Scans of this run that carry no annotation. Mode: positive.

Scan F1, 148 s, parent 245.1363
BEGIN PEAKS
245.134: 257
243.075: 87
228.138: 87
217.135: 276
212.056: 62
207.119: 84
173.115: 223
172.116: 229
159.069: 93
158.101: 62
155.083: 180
154.074: 1000
153.981: 40
153.066: 192
138.115: 74
133.075: 99
130.063: 99
121.084: 96
120.081: 607
110.058: 74
103.054: 229
98.061: 84
97.072: 93
70.062: 201
END PEAKS

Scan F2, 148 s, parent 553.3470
BEGIN PEAKS
441.254: 54
440.248: 169
423.229: 34
395.230: 22
344.192: 29
343.199: 170
327.168: 25
326.186: 91
325.189: 180
309.146: 171
308.158: 61
307.175: 54
267.136: 79
264.139: 46
245.120: 53
244.136: 44
239.139: 75
230.157: 96
229.156: 1000
213.108: 57
212.105: 320
211.144: 200
195.076: 85
184.110: 83
183.149: 75
183.087: 28
167.083: 68
70.064: 50
END PEAKS

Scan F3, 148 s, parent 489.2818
BEGIN PEAKS
376.185: 321
374.202: 158
280.140: 43
279.137: 582
270.165: 47
264.146: 48
263.144: 203
262.125: 97
261.124: 674
246.126: 52
245.126: 385
244.131: 77
234.135: 148
233.130: 1000
229.150: 89
218.141: 49
217.132: 51
213.160: 47
212.149: 134
211.145: 931
184.156: 87
183.150: 711
137.079: 52
136.076: 460
119.047: 133
116.072: 230
86.093: 66
70.068: 63
END PEAKS

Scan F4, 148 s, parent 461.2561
BEGIN PEAKS
458.234: 37
410.677: 33
361.201: 60
360.195: 278
332.169: 42
289.037: 34
271.182: 42
270.186: 37
264.148: 89
263.139: 384
231.153: 33
230.159: 219
229.155: 1000
216.140: 33
206.105: 50
205.100: 215
199.179: 39
197.130: 82
195.116: 46
183.149: 47
170.132: 48
169.133: 235
157.099: 204
126.053: 37
113.074: 73
112.053: 34
101.071: 47
70.068: 41
END PEAKS

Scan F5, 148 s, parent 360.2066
BEGIN PEAKS
320.038: 102
312.196: 85
252.162: 100
251.141: 81
232.131: 102
230.158: 161
229.152: 1000
217.134: 351
216.112: 78
213.094: 78
202.134: 120
201.107: 195
194.085: 93
184.155: 78
183.109: 88
181.114: 90
172.127: 78
158.109: 85
156.091: 83
155.078: 88
148.063: 83
132.093: 115
120.081: 166
112.093: 76
98.035: 105
86.094: 219
79.051: 93
70.068: 202
END PEAKS

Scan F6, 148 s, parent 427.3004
BEGIN PEAKS
328.224: 36
312.192: 38
310.218: 54
299.052: 29
244.206: 26
229.151: 62
217.144: 36
216.139: 122
215.140: 1000
213.154: 40
212.148: 106
211.143: 321
197.127: 293
186.158: 25
185.158: 74
184.153: 73
183.150: 291
170.135: 47
169.134: 207
155.157: 25
155.080: 33
126.053: 33
120.079: 29
116.070: 99
86.097: 57
83.062: 28
72.079: 47
70.066: 43
END PEAKS

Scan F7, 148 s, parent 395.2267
BEGIN PEAKS
358.109: 80
351.183: 92
343.155: 102
331.125: 85
325.190: 82
311.172: 107
266.126: 1000
249.097: 199
248.118: 140
245.122: 107
233.103: 90
221.102: 125
218.088: 87
217.115: 297
215.130: 80
192.057: 92
188.076: 85
188.006: 80
178.136: 120
168.095: 80
165.076: 80
156.072: 80
155.093: 367
130.049: 92
120.079: 317
116.069: 90
111.077: 167
110.076: 157
END PEAKS

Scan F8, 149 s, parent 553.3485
BEGIN PEAKS
536.303: 24
441.251: 50
440.250: 194
423.226: 33
422.238: 42
344.195: 22
343.198: 100
326.176: 66
325.189: 200
310.153: 39
309.148: 158
308.165: 70
307.178: 30
292.133: 24
280.165: 22
267.137: 66
264.135: 22
239.139: 49
230.157: 121
229.156: 1000
213.104: 44
212.104: 459
211.145: 193
195.077: 58
184.111: 77
183.150: 131
167.082: 127
70.065: 40
END PEAKS

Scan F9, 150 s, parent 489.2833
BEGIN PEAKS
376.187: 184
374.201: 117
280.140: 86
279.136: 442
277.117: 38
264.141: 65
263.138: 289
262.126: 102
261.124: 711
245.127: 73
235.128: 48
234.132: 104
233.129: 1000
229.150: 106
217.135: 77
212.140: 75
211.145: 978
201.121: 43
184.153: 77
183.150: 452
167.151: 59
136.077: 521
126.063: 50
119.045: 40
116.071: 110
98.058: 60
86.100: 44
70.064: 125
END PEAKS

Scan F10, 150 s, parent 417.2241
BEGIN PEAKS
377.123: 26
373.173: 33
371.169: 26
302.155: 143
289.016: 34
275.164: 31
274.157: 129
263.136: 43
249.960: 27
245.138: 42
233.084: 30
231.103: 32
229.161: 38
217.141: 43
202.114: 28
195.116: 29
188.079: 26
183.106: 50
166.085: 27
159.087: 28
157.084: 26
156.082: 62
155.081: 1000
151.088: 32
127.087: 664
120.083: 150
116.074: 178
70.066: 52
END PEAKS

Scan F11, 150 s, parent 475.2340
BEGIN PEAKS
423.256: 43
265.128: 34
263.144: 45
240.172: 39
237.071: 35
230.162: 64
229.155: 1000
229.061: 52
227.121: 39
220.094: 45
219.080: 249
217.130: 46
213.171: 38
207.110: 39
202.105: 38
185.095: 48
183.152: 52
173.085: 53
171.075: 242
160.082: 44
159.089: 36
153.065: 45
140.152: 43
116.076: 33
104.054: 35
96.039: 36
86.098: 35
70.057: 38
END PEAKS

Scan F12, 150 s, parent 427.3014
BEGIN PEAKS
408.909: 34
328.220: 28
312.191: 63
310.215: 52
283.226: 28
216.142: 90
215.139: 1000
213.159: 68
212.145: 28
211.145: 474
198.136: 45
197.128: 199
195.116: 42
187.116: 28
186.167: 31
185.165: 171
184.148: 40
183.150: 354
173.132: 35
171.152: 38
170.129: 32
169.132: 401
126.053: 36
116.071: 87
98.061: 40
86.095: 28
72.083: 30
70.067: 55
END PEAKS

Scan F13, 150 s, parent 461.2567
BEGIN PEAKS
401.429: 51
361.191: 178
360.193: 740
348.187: 76
273.169: 49
265.149: 50
264.145: 127
263.141: 1000
247.110: 77
230.156: 119
229.155: 806
217.130: 66
205.103: 224
197.130: 246
183.149: 105
181.088: 49
170.135: 165
169.135: 396
168.948: 57
167.117: 49
166.092: 85
164.079: 53
157.100: 170
146.061: 50
141.135: 70
126.053: 78
74.061: 57
70.064: 159
END PEAKS

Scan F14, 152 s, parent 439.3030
BEGIN PEAKS
328.216: 19
327.210: 130
326.210: 838
324.230: 33
308.201: 17
296.135: 13
231.160: 20
230.159: 141
229.156: 1000
227.173: 12
213.128: 37
212.147: 51
211.146: 508
195.114: 38
188.052: 12
185.099: 12
184.150: 49
183.150: 562
169.097: 12
167.153: 26
155.146: 14
141.097: 13
126.059: 55
116.072: 34
98.060: 50
86.097: 99
71.069: 20
70.064: 40
END PEAKS

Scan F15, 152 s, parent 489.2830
BEGIN PEAKS
376.191: 63
374.197: 31
279.135: 144
263.139: 209
261.124: 255
246.131: 114
245.131: 1000
235.147: 26
234.132: 56
233.131: 267
230.158: 26
229.156: 69
217.134: 78
212.151: 22
211.146: 370
202.127: 18
201.121: 19
188.077: 18
183.151: 215
154.074: 72
137.080: 20
136.077: 133
120.082: 122
116.070: 62
99.054: 21
98.060: 22
86.099: 22
70.068: 84
END PEAKS

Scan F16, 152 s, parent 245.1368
BEGIN PEAKS
228.096: 23
217.239: 22
217.138: 138
199.126: 27
189.145: 30
173.107: 25
172.107: 48
159.064: 64
155.075: 134
154.074: 1000
153.066: 238
146.061: 37
138.085: 33
126.039: 34
121.089: 72
120.082: 624
110.072: 25
109.078: 21
106.063: 32
103.054: 59
98.063: 108
93.070: 20
91.052: 33
71.069: 31
70.065: 56
END PEAKS

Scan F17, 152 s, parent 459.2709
BEGIN PEAKS
365.713: 19
361.195: 110
360.193: 649
348.189: 39
324.260: 20
322.152: 27
302.975: 19
265.150: 60
264.144: 131
263.142: 1000
245.131: 27
229.159: 52
208.120: 32
205.099: 19
198.129: 38
197.127: 212
195.115: 95
170.138: 29
169.135: 274
166.088: 33
157.101: 30
153.076: 21
136.078: 34
126.056: 49
98.061: 40
86.098: 18
72.081: 39
70.066: 57
END PEAKS

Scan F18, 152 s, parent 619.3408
BEGIN PEAKS
619.333: 255
553.330: 95
488.283: 95
391.230: 145
376.168: 306
367.153: 84
358.160: 124
357.134: 86
342.189: 108
341.187: 173
331.172: 72
326.221: 72
302.157: 72
269.192: 110
267.136: 95
254.130: 74
244.168: 1000
229.158: 162
226.157: 125
217.132: 219
211.141: 99
201.111: 257
195.090: 70
180.112: 74
155.086: 125
120.085: 188
116.066: 139
104.051: 200
END PEAKS

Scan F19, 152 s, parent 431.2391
BEGIN PEAKS
391.236: 79
334.160: 72
316.166: 102
272.149: 72
269.129: 97
263.142: 88
245.133: 565
244.170: 1000
229.153: 120
227.141: 81
226.159: 93
221.155: 74
217.134: 618
216.123: 229
185.160: 81
175.084: 95
169.097: 641
155.047: 74
147.111: 83
141.105: 412
130.096: 90
129.110: 93
124.072: 69
120.081: 569
115.089: 88
104.055: 130
98.061: 74
70.066: 222
END PEAKS

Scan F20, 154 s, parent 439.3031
BEGIN PEAKS
328.219: 27
327.210: 153
326.210: 773
324.224: 21
308.202: 18
231.157: 15
230.156: 162
229.155: 1000
213.129: 13
212.150: 32
211.145: 329
195.112: 36
185.153: 16
184.152: 31
183.150: 310
167.122: 18
155.156: 15
126.055: 36
116.071: 28
98.061: 58
86.097: 107
71.067: 11
70.065: 111
END PEAKS

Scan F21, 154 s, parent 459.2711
BEGIN PEAKS
431.181: 18
364.212: 17
362.195: 23
361.196: 227
360.193: 728
358.219: 27
348.190: 42
317.660: 16
264.142: 189
263.141: 1000
259.154: 19
245.129: 40
235.103: 16
230.072: 19
229.154: 75
227.133: 29
212.100: 27
201.123: 25
197.130: 177
195.111: 46
170.137: 19
169.133: 405
167.121: 49
166.085: 32
154.088: 19
126.055: 102
98.063: 46
70.064: 71
END PEAKS

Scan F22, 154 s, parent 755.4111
BEGIN PEAKS
527.244: 65
510.220: 37
482.234: 39
472.241: 31
441.250: 84
440.249: 527
423.230: 36
413.208: 37
355.162: 33
343.194: 70
326.177: 49
325.193: 44
317.143: 29
316.151: 105
309.148: 81
300.119: 48
264.141: 37
230.156: 112
229.156: 1000
226.118: 52
214.112: 29
213.106: 97
212.104: 738
203.069: 61
195.078: 50
184.112: 100
167.080: 51
70.063: 49
END PEAKS

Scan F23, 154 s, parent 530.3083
BEGIN PEAKS
484.282: 67
384.231: 48
383.229: 127
371.204: 75
359.692: 41
344.149: 47
314.163: 41
302.158: 58
287.185: 67
286.178: 106
284.128: 43
274.150: 81
269.150: 100
268.168: 45
246.126: 47
245.134: 121
230.160: 110
229.155: 1000
218.137: 51
217.133: 166
183.148: 83
171.117: 41
170.060: 46
156.080: 42
155.082: 251
142.083: 43
130.056: 41
127.085: 140
END PEAKS

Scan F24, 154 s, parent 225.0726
BEGIN PEAKS
208.059: 142
207.058: 470
197.071: 32
196.088: 39
181.063: 32
180.063: 207
179.062: 1000
178.946: 22
178.038: 45
172.054: 63
171.059: 29
170.054: 57
155.054: 39
154.064: 31
153.046: 53
152.052: 206
151.041: 32
102.032: 43
91.052: 49
END PEAKS

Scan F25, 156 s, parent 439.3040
BEGIN PEAKS
439.305: 10
328.220: 12
327.211: 103
326.209: 611
231.168: 15
230.159: 109
229.157: 1000
217.135: 12
215.142: 10
213.128: 14
212.147: 46
211.145: 403
196.116: 10
195.118: 31
184.151: 36
183.150: 509
167.127: 11
155.156: 29
126.054: 49
116.072: 36
114.100: 10
98.061: 61
86.097: 103
70.066: 89
END PEAKS

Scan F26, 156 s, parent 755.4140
BEGIN PEAKS
527.248: 57
510.222: 30
499.257: 26
482.222: 32
441.253: 127
440.252: 678
423.224: 52
414.169: 27
413.202: 50
377.217: 25
343.199: 67
326.176: 46
325.189: 52
316.154: 68
309.149: 65
300.120: 29
267.136: 29
230.159: 111
229.156: 1000
213.107: 111
212.105: 801
203.066: 53
195.076: 33
184.110: 105
183.152: 31
175.074: 51
168.083: 25
167.082: 110
END PEAKS

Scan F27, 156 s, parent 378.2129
BEGIN PEAKS
341.210: 105
309.147: 237
300.118: 101
298.161: 93
270.145: 190
263.133: 178
260.139: 81
245.127: 91
239.143: 107
230.158: 83
229.156: 751
212.102: 792
211.145: 239
203.065: 496
201.127: 247
195.079: 245
184.111: 318
183.148: 206
182.093: 79
175.069: 395
168.089: 223
167.082: 1000
157.063: 344
139.051: 103
130.054: 91
120.081: 121
86.095: 257
70.065: 271
END PEAKS

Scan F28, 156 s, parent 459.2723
BEGIN PEAKS
362.199: 28
361.197: 136
360.193: 551
348.193: 28
342.185: 17
301.135: 14
264.143: 191
263.141: 1000
246.136: 14
245.125: 17
233.123: 28
229.163: 35
217.128: 32
205.097: 14
198.133: 32
197.131: 153
196.115: 18
195.107: 83
183.146: 16
170.138: 28
169.135: 215
167.116: 43
153.131: 18
139.120: 20
126.058: 16
98.059: 21
72.083: 17
70.065: 48
END PEAKS

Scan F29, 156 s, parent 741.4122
BEGIN PEAKS
724.364: 87
594.320: 172
513.283: 146
512.283: 413
497.277: 190
485.286: 149
484.288: 417
440.253: 161
399.193: 118
366.223: 111
365.221: 375
358.209: 97
337.222: 379
302.145: 115
285.191: 120
253.139: 106
252.139: 177
245.132: 249
240.171: 208
231.116: 90
230.115: 1000
217.131: 304
213.085: 139
188.148: 87
184.155: 87
183.149: 432
155.082: 235
120.083: 113
END PEAKS

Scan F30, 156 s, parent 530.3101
BEGIN PEAKS
501.379: 37
434.256: 34
399.210: 87
384.237: 48
383.225: 175
337.227: 51
302.154: 100
286.175: 125
273.155: 38
263.153: 36
252.132: 33
246.121: 59
245.133: 118
230.152: 103
229.155: 1000
217.134: 182
211.131: 36
210.093: 49
197.125: 42
187.107: 45
179.121: 41
157.100: 34
155.081: 332
127.089: 120
120.077: 117
116.071: 48
84.087: 33
70.065: 55
END PEAKS

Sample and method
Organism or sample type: Pseudomonas aeruginosa
Acquired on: microTOF LC
Sample: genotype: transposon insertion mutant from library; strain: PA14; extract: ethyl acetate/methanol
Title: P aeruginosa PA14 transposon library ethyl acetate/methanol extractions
